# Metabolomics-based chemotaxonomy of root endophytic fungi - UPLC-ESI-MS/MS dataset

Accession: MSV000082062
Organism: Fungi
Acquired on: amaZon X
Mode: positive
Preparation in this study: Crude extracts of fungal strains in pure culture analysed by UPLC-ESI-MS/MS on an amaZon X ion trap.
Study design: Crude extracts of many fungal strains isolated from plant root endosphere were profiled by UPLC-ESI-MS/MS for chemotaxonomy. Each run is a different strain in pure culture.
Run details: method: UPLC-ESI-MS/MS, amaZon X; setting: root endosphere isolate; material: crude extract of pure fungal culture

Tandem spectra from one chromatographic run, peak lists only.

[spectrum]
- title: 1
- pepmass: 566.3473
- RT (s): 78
#mass,Abundance
225.913,6
253.866,12
289.772,9
310.772,9
311.179,7
312.179,8
313.099,25
337.875,11
339.022,7
341.011,15
342.240,6
355.001,6
397.992,17
413.108,6
414.046,7
446.182,6
489.994,8
491.079,22
492.009,34
492.710,11
493.094,42
515.147,13
529.376,13
546.209,6
547.147,8
547.751,10
548.120,100
549.128,61

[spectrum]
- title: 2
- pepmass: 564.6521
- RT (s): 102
#mass,Abundance
307.913,10
313.097,18
314.350,9
324.889,11
325.842,12
348.792,11
349.852,10
366.753,20
383.772,11
384.671,8
384.986,26
387.057,6
400.678,7
407.778,8
433.811,11
450.866,11
452.022,9
488.070,8
490.111,31
491.097,15
514.219,9
544.054,7
544.358,7
545.741,13
546.089,100
546.847,31
547.120,19
547.348,20

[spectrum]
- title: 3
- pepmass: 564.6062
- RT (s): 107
#mass,Abundance
205.866,13
280.803,7
289.803,10
306.772,7
312.334,13
313.135,77
313.258,10
314.171,10
325.784,10
367.751,12
382.829,17
385.084,22
464.710,8
475.028,9
487.985,15
490.027,39
490.319,9
491.157,10
491.835,8
527.507,9
542.366,7
543.897,11
544.160,19
544.873,8
545.215,8
546.117,100
546.991,46
547.181,12

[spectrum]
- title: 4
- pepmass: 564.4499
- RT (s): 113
#mass,Abundance
237.118,50
252.209,21
269.897,31
279.803,27
286.148,15
307.768,89
313.055,11
319.928,59
325.740,25
337.991,18
357.958,14
367.866,89
384.779,12
462.069,34
475.115,18
491.109,100
512.584,15
518.773,40
527.898,34
541.116,28
543.961,65
544.741,22
545.838,31
546.059,44
546.317,68
547.150,58
561.615,56
562.215,36

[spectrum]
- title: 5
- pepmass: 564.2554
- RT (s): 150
#mass,Abundance
209.803,14
252.835,8
277.803,8
307.883,8
309.974,9
313.153,47
314.061,15
332.899,12
335.899,10
382.733,12
383.744,14
384.825,29
411.769,9
413.015,12
423.741,8
433.866,13
489.990,24
491.119,23
530.865,11
544.108,15
545.127,16
545.340,16
546.016,100
546.198,19
546.659,17
546.968,40
547.182,33
547.559,12

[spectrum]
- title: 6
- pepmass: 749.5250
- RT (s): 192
#mass,Abundance
333.022,22
401.084,20
436.071,26
536.947,18
537.865,17
549.991,19
566.022,29
580.046,17
580.975,34
583.898,17
589.147,30
596.030,42
596.990,24
599.716,31
604.084,21
619.835,26
622.173,28
657.218,28
700.128,17
704.065,17
712.068,44
713.032,100
714.203,51
716.460,18
717.053,25
729.045,73
730.086,51
730.935,21

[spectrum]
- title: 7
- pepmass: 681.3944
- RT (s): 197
#mass,Abundance
282.084,34
313.242,36
319.928,72
349.740,36
373.428,61
380.897,53
392.678,32
423.928,41
469.997,56
471.991,58
475.897,56
488.592,73
512.116,38
530.021,33
545.180,60
555.030,31
578.897,39
607.119,59
608.397,100
616.444,80
623.401,50
632.960,46
643.084,64
654.053,60
662.109,50
662.373,37
663.118,73
679.334,32

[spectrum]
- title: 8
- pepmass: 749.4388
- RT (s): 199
#mass,Abundance
282.866,32
323.679,20
338.928,18
362.928,25
463.834,19
467.085,18
493.887,92
504.991,19
520.741,28
524.533,25
552.139,22
569.121,21
606.772,21
622.983,23
660.866,25
666.116,21
671.086,19
683.255,61
684.902,40
694.647,25
703.038,29
713.928,26
714.621,40
718.258,45
726.366,20
729.140,100
729.980,51
730.157,22

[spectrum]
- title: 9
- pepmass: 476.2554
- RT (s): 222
#mass,Abundance
288.928,27
298.834,19
312.865,18
314.836,11
333.709,29
339.866,13
352.959,15
358.272,10
361.834,12
363.928,26
365.928,23
383.928,46
410.874,13
413.022,21
413.865,17
416.959,15
431.739,9
432.740,20
444.949,38
448.801,34
455.946,100
457.022,25
458.074,13
458.493,15
458.878,50
459.141,85
459.927,9
460.182,14

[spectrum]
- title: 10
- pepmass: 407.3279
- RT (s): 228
#mass,Abundance
160.022,19
164.114,11
190.990,14
286.980,2
304.897,29
307.116,37
307.740,15
334.834,15
342.928,30
346.390,19
346.960,100
347.961,42
357.772,31
361.928,31
368.991,16
375.915,45
387.958,22
390.021,20

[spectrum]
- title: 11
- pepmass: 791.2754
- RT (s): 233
#mass,Abundance
352.837,11
369.860,6
370.714,10
371.036,8
371.983,8
406.934,100
407.816,9
477.467,8
525.026,8
534.868,7
543.838,7
559.944,7
594.804,6
609.054,8
610.120,35
611.126,9
616.989,10
622.146,8
636.076,12
654.097,23
661.178,7
710.805,7
760.071,18
762.401,7
771.161,17
772.231,9
773.168,18
786.741,7

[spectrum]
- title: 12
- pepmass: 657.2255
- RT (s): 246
#mass,Abundance
361.964,2
459.070,2
486.022,17
486.988,7
504.010,8
505.040,3
620.700,1
621.154,19
622.120,9
637.293,1
638.292,3
639.150,100
640.118,26

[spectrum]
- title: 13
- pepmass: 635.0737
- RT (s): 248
#mass,Abundance
221.866,14
271.866,11
276.803,8
306.988,16
309.834,9
356.806,10
398.963,12
456.022,9
494.990,10
496.054,9
497.916,10
499.804,14
502.933,13
503.960,18
508.241,14
520.910,9
527.365,9
530.116,8
556.150,13
558.117,10
583.998,14
613.538,10
614.908,19
616.169,100
616.394,13
617.173,34
617.960,14
618.180,12

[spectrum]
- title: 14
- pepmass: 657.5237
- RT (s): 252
#mass,Abundance
311.943,1
346.953,2
361.954,1
458.808,1
484.018,1
485.994,10
487.041,8
489.960,1
503.935,3
515.005,1
549.147,1
597.070,1
597.959,1
620.841,3
621.127,13
622.109,11
637.159,5
638.177,2
638.585,3
639.155,100
639.755,2
640.128,28
641.053,2

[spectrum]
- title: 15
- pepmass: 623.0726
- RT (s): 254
#mass,Abundance
270.084,8
309.929,8
311.994,100
312.899,15
335.967,10
337.970,7
353.959,8
381.870,8
413.087,8
421.022,16
424.710,11
439.882,17
449.147,8
470.491,27
473.046,10
485.910,11
486.911,7
493.803,8
495.991,8
496.712,10
546.085,13
558.272,7
563.172,19
592.194,8
603.088,10
605.026,13
605.868,15
606.308,10

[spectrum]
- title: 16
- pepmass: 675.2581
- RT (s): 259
#mass,Abundance
243.053,6
270.039,6
334.897,5
412.945,7
432.872,7
460.063,5
477.075,5
483.991,5
486.009,6
499.916,10
516.930,5
517.604,5
522.030,8
561.961,5
573.142,5
586.678,5
600.959,9
621.156,15
621.920,5
622.138,8
637.005,5
639.061,10
639.244,14
655.163,27
656.155,13
657.161,100
657.890,5
658.229,16

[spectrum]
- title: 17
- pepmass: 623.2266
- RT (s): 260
#mass,Abundance
315.958,26
353.913,24
361.983,28
395.866,22
418.835,30
428.013,36
446.834,28
448.994,22
455.990,27
465.804,24
471.335,47
484.877,35
485.183,49
485.833,26
486.006,47
487.988,27
500.116,28
513.303,38
532.069,100
532.683,56
585.053,23
589.991,30
602.837,34
603.363,28
604.110,75
604.306,22
605.291,44
606.084,47

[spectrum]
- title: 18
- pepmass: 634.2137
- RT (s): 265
#mass,Abundance
350.898,6
369.016,9
406.774,8
476.990,100
478.059,13
479.013,6
480.974,15
482.043,13
496.116,10
497.089,17
497.902,18
501.976,7
502.997,78
503.988,45
505.061,11
518.149,9
519.950,20
521.365,6
549.863,6
573.152,6
589.364,6
595.074,6
614.216,11
615.088,22
616.186,46
617.025,8
618.211,19
623.928,9

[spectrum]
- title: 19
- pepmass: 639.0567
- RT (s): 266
#mass,Abundance
222.004,9
269.946,7
293.057,7
298.939,70
299.841,6
350.911,59
351.955,10
361.891,8
443.915,7
456.080,33
457.102,22
458.102,8
474.049,7
485.989,53
486.926,16
499.912,6
502.873,10
503.072,12
503.987,12
525.113,10
595.126,11
602.075,6
604.046,9
607.194,6
619.081,12
620.207,7
621.107,100
622.032,9

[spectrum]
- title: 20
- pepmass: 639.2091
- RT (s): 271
#mass,Abundance
269.956,19
299.004,11
300.037,5
343.948,5
350.988,12
356.834,4
361.890,7
456.143,8
456.867,5
458.929,5
484.078,10
485.968,33
487.009,6
502.019,7
503.075,15
503.898,5
504.309,5
527.065,7
557.034,5
575.928,8
590.888,5
595.160,8
619.199,17
620.136,24
621.112,100
622.178,34
623.125,12
624.260,9

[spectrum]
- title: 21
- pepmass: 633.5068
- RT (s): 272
#mass,Abundance
297.884,12
344.740,7
356.878,14
388.991,7
397.303,10
439.959,9
477.017,19
477.992,10
481.030,40
495.822,7
496.105,11
496.931,9
502.959,20
503.991,8
504.835,8
555.867,10
558.084,7
558.341,7
580.147,7
588.006,10
597.217,9
606.241,8
612.993,9
614.130,18
614.617,10
615.017,14
615.367,16
616.223,100

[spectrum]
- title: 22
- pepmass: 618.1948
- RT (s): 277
#mass,Abundance
296.970,3
307.929,2
323.015,3
323.931,4
350.803,4
352.147,3
356.973,9
363.887,4
434.950,2
439.116,2
453.047,7
453.890,4
460.130,3
463.967,2
479.053,3
480.114,2
481.002,100
482.029,25
483.067,3
486.017,6
487.068,2
488.013,70
488.975,17
545.994,2
598.087,4
598.904,2
599.142,2
601.063,3

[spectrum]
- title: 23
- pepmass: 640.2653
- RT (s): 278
#mass,Abundance
269.972,10
301.938,12
361.993,10
377.967,11
460.988,36
467.816,19
482.082,11
484.071,11
485.968,20
487.985,14
494.937,16
498.116,15
500.045,10
500.974,14
501.963,26
503.000,53
503.972,13
505.035,10
510.005,61
516.124,51
517.052,12
589.872,10
620.175,61
621.155,100
622.158,84
623.190,69
624.152,19
625.141,56

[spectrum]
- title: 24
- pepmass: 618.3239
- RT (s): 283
#mass,Abundance
296.930,11
297.934,8
298.959,2
314.897,3
315.990,3
322.963,3
324.026,2
338.923,3
356.975,28
358.002,9
363.897,4
421.983,4
452.991,4
455.020,2
460.003,8
460.983,2
478.995,6
480.069,2
480.560,2
481.008,100
481.993,22
487.980,59
488.982,16
581.036,2
597.062,2
598.075,3
599.029,2
601.211,2

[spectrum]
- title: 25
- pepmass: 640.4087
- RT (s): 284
#mass,Abundance
269.919,2
271.772,1
322.987,2
353.928,1
363.914,5
442.957,2
458.012,3
461.071,4
461.888,1
486.016,12
487.021,2
487.984,89
501.035,1
502.036,3
503.059,2
503.948,5
508.098,2
509.987,2
516.102,2
579.991,1
592.065,1
594.044,2
620.165,5
621.190,11
622.209,12
622.537,1
623.157,100
638.162,1

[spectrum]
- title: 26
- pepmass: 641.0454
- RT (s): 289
#mass,Abundance
270.017,2
350.881,3
351.887,3
352.902,2
359.826,1
361.897,1
364.043,1
380.866,1
459.991,6
460.996,4
485.986,21
486.388,1
487.042,5
488.048,23
488.979,6
504.023,6
504.995,1
621.130,4
622.250,4
623.149,100
624.138,16
625.202,1

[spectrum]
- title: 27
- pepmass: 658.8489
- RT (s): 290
#mass,Abundance
258.931,8
269.883,8
326.985,3
333.335,3
363.962,8
369.026,4
405.960,4
411.084,4
459.936,8
486.050,16
486.915,3
487.957,29
489.044,18
503.999,16
504.991,7
506.011,12
506.678,4
519.971,6
521.037,8
611.023,3
621.295,6
622.010,5
623.170,56
639.179,20
640.168,18
641.133,100
642.054,4
656.297,7

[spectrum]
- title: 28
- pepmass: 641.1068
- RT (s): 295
#mass,Abundance
292.954,3
299.041,2
324.959,5
350.878,10
351.961,3
362.006,3
363.944,3
380.005,3
459.000,3
460.043,11
460.954,5
477.007,3
485.963,43
486.972,20
488.004,33
489.042,10
502.972,11
503.995,8
504.848,3
505.085,2
506.047,2
550.960,2
604.174,3
605.124,3
621.144,44
622.154,12
623.142,100
624.131,23

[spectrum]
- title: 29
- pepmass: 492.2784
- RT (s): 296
#mass,Abundance
200.913,77
296.928,17
310.936,18
314.116,20
320.892,35
327.990,17
328.984,46
336.853,34
337.927,100
339.053,17
341.019,24
349.928,20
353.803,22
354.950,36
355.878,36
380.052,34
386.741,18
428.056,16
430.679,29
432.053,36
444.044,23
445.920,19
446.969,38
456.016,29
470.863,26
472.992,43
474.047,71
475.019,43

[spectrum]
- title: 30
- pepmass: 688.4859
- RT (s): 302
#mass,Abundance
208.924,17
311.992,19
323.947,28
327.147,25
354.906,39
357.947,20
367.941,32
380.398,45
456.960,27
477.897,23
490.002,39
490.181,20
504.077,34
518.334,21
524.085,18
528.902,24
538.035,62
548.206,26
593.767,21
596.792,20
640.230,33
651.109,27
654.078,27
658.163,25
659.366,25
669.205,49
670.163,53
671.124,100

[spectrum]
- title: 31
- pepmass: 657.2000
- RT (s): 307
#mass,Abundance
242.897,6
264.991,10
311.678,7
390.053,5
393.082,7
394.897,7
407.897,5
473.866,6
486.026,6
486.933,6
487.185,7
487.979,10
499.084,7
503.922,8
504.885,5
509.912,11
531.142,9
545.065,8
551.105,6
577.961,5
620.891,5
621.193,50
622.118,19
628.959,6
637.079,13
638.109,21
639.162,100
640.178,20

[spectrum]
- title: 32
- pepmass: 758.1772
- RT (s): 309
#mass,Abundance
386.959,51
398.178,47
399.840,31
413.085,35
450.969,53
474.080,34
499.871,46
504.866,40
518.147,53
534.901,31
535.991,37
560.935,37
569.133,30
585.334,29
622.129,36
630.148,42
644.125,32
666.115,37
696.242,48
697.256,44
711.243,30
711.959,53
722.399,32
728.704,49
735.210,30
738.355,100
741.270,34
747.024,48

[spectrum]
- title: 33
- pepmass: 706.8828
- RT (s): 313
#mass,Abundance
380.153,3
381.051,1
384.203,1
398.182,35
399.231,12
400.187,2
560.330,100
561.345,38
562.316,6

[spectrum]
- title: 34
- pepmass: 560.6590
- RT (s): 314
#mass,Abundance
196.978,2
207.107,1
210.866,2
224.978,4
251.084,3
319.741,1
323.720,1
366.162,7
380.119,14
381.156,4
382.963,1
397.741,1
398.179,100
399.169,36
400.215,2
412.118,3
452.178,3
541.213,2

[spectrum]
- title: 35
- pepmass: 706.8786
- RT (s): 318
#mass,Abundance
380.184,4
381.142,3
398.200,36
399.193,8
560.308,100
561.284,33
562.364,5

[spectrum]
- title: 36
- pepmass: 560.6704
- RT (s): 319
#mass,Abundance
195.082,1
197.042,1
258.803,2
284.835,1
326.056,2
340.865,1
366.206,5
367.109,2
374.240,1
380.191,12
381.143,2
398.161,100
399.167,23
400.179,2
409.991,1
413.993,2
430.932,3
470.336,1
477.116,2
501.022,2
514.895,1
517.835,1
523.987,2
530.145,1
536.147,1
540.866,2
542.050,5
543.308,3

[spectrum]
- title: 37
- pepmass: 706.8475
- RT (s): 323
#mass,Abundance
339.198,1
366.209,2
367.339,2
380.143,6
398.150,30
399.141,9
400.222,1
560.309,100
561.318,35
562.223,5
618.394,2
688.957,1
704.472,3

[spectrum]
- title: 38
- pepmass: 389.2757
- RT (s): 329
#mass,Abundance
121.959,6
126.071,6
139.959,26
142.834,16
161.021,10
176.958,11
184.928,42
200.990,15
220.865,22
230.084,37
231.866,36
253.896,15
256.803,24
268.708,10
284.928,17
301.022,54
307.739,11
311.115,29
316.241,63
328.866,19
329.835,100
334.053,15
348.740,32
351.897,29
354.052,20
355.022,17
361.178,9
370.010,38

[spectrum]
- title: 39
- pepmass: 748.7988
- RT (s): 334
#mass,Abundance
366.257,3
380.172,13
381.201,5
398.190,46
399.227,9
400.202,2
426.185,19
427.193,8
440.053,2
512.343,2
526.320,2
542.354,3
560.368,100
561.352,45
562.242,6
588.334,88
589.325,28
590.318,6
602.369,22
603.347,4
604.494,3
618.424,10
688.433,72
689.414,29
690.454,7
725.053,3
729.356,2
730.173,3

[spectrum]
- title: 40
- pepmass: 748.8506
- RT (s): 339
#mass,Abundance
382.932,9
398.272,66
422.959,14
426.119,20
539.024,8
560.311,100
561.371,44
588.356,89
589.024,8
589.324,40
602.323,27
605.365,7
614.285,7
618.367,20
619.376,9
683.227,8
686.431,8
688.439,88
689.192,7
689.426,30
690.469,7
701.145,10
704.306,14
704.481,8
711.209,10
713.202,9
729.331,10
730.111,17

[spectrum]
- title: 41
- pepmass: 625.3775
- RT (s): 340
#mass,Abundance
200.871,2
272.069,3
294.914,3
310.002,2
310.958,3
338.959,2
350.964,3
353.115,2
363.914,14
415.871,2
459.971,11
460.969,2
461.984,7
469.147,2
486.072,13
487.032,8
488.013,100
489.043,25
489.899,5
500.984,3
541.928,2
551.553,3
563.746,2
586.908,2
605.163,8
606.240,5
607.213,3
608.366,2

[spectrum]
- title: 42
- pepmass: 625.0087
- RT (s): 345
#mass,Abundance
200.928,13
257.834,14
283.116,9
336.959,10
350.963,39
351.928,10
373.022,10
435.679,10
437.807,11
449.084,13
459.984,41
462.030,29
462.977,16
485.818,9
486.020,18
486.959,17
487.975,100
488.171,12
489.017,51
495.305,21
501.116,11
566.827,12
587.143,28
606.090,19
606.507,13
606.909,10
607.154,10
607.361,12

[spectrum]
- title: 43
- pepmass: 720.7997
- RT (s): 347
#mass,Abundance
334.209,31
380.199,41
412.130,46
413.157,22
467.180,22
484.928,19
519.084,30
522.928,19
523.928,23
535.647,26
548.181,19
574.345,100
575.269,57
584.053,25
584.991,20
602.772,31
628.867,24
659.599,21
664.960,24
667.053,32
675.710,27
677.891,20
700.243,24
700.482,20
701.235,20
702.279,60
704.355,41
718.481,21

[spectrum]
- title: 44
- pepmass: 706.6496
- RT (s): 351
#mass,Abundance
286.865,6
316.803,5
320.959,10
339.241,6
353.991,5
364.897,6
380.153,6
398.141,38
399.223,5
400.196,11
419.897,8
448.960,5
513.866,6
552.054,6
560.357,100
561.287,44
570.584,7
625.020,6
628.251,6
633.971,5
660.085,7
674.482,5
686.206,14
686.560,6
687.096,12
688.215,14
689.147,12
689.772,5

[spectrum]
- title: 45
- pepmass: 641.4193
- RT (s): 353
#mass,Abundance
215.928,16
243.022,18
290.959,18
322.962,16
371.803,19
374.022,17
384.982,18
422.022,15
465.866,16
476.180,25
487.995,22
502.012,29
502.908,24
504.056,37
536.126,16
550.084,15
560.176,15
577.178,19
579.067,22
581.058,17
585.446,17
603.251,19
609.258,18
622.113,25
622.319,20
623.148,100
624.083,30
634.606,18

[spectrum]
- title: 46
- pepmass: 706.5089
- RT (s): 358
#mass,Abundance
235.116,13
332.897,8
381.211,10
398.172,42
411.969,15
419.928,8
439.997,10
472.834,8
537.022,11
550.962,10
560.319,100
561.346,21
562.416,13
576.919,13
578.178,11
612.238,8
614.865,9
625.366,12
629.899,8
648.116,9
658.253,9
669.272,10
685.958,14
686.224,12
687.110,9
688.336,14
688.833,8
689.139,16

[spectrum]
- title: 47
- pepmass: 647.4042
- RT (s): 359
#mass,Abundance
312.053,28
319.928,22
332.798,32
334.022,29
364.991,22
368.928,54
375.991,29
390.953,21
392.901,26
398.274,24
410.143,25
417.084,22
492.002,64
494.022,29
494.928,22
557.336,33
564.982,35
571.991,28
573.866,33
600.954,65
601.200,67
603.228,27
609.053,40
619.222,30
627.773,21
628.237,100
629.108,56
630.215,46

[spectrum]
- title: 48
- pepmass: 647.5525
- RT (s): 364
#mass,Abundance
324.954,56
381.053,31
398.166,46
438.824,43
467.963,36
482.910,92
484.078,41
484.973,58
509.954,60
512.900,33
525.026,31
526.056,84
541.087,38
567.225,35
575.342,34
583.191,39
584.235,35
586.058,43
603.123,52
603.316,69
604.084,32
607.306,36
627.129,100
628.183,50
629.043,70
629.300,73
631.178,28
631.957,52

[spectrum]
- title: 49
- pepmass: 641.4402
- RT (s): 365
#mass,Abundance
293.845,42
299.012,28
305.042,26
306.977,55
314.148,42
324.948,100
325.916,34
340.912,31
352.010,26
361.834,34
367.022,36
367.853,29
454.084,29
478.039,100
479.052,33
488.085,70
502.011,40
504.063,93
504.852,46
578.033,46
582.835,28
595.181,30
604.167,32
621.047,45
621.251,50
622.263,30
623.141,28
624.326,38

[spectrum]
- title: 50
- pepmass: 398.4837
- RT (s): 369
#mass,Abundance
117.134,14
126.029,18
141.872,16
143.061,33
145.102,32
146.951,18
150.080,18
154.952,56
156.980,75
159.005,73
170.013,24
171.048,49
174.895,15
176.991,18
197.147,18
225.007,26
253.091,100
254.053,24
272.116,15
327.107,42
348.928,15
353.990,17
366.085,26
368.114,26
380.174,35
381.116,15
382.106,23
383.091,40

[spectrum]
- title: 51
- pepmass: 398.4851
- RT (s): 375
#mass,Abundance
126.069,26
131.047,17
132.950,14
141.963,18
142.959,21
145.039,22
147.063,25
155.168,14
157.023,60
158.155,11
159.075,30
169.008,11
171.064,25
173.076,18
182.996,12
195.001,10
197.018,39
211.092,20
224.144,14
253.131,58
327.170,100
328.116,21
339.123,11
368.106,17
380.214,12
382.140,44
383.152,50
384.088,17
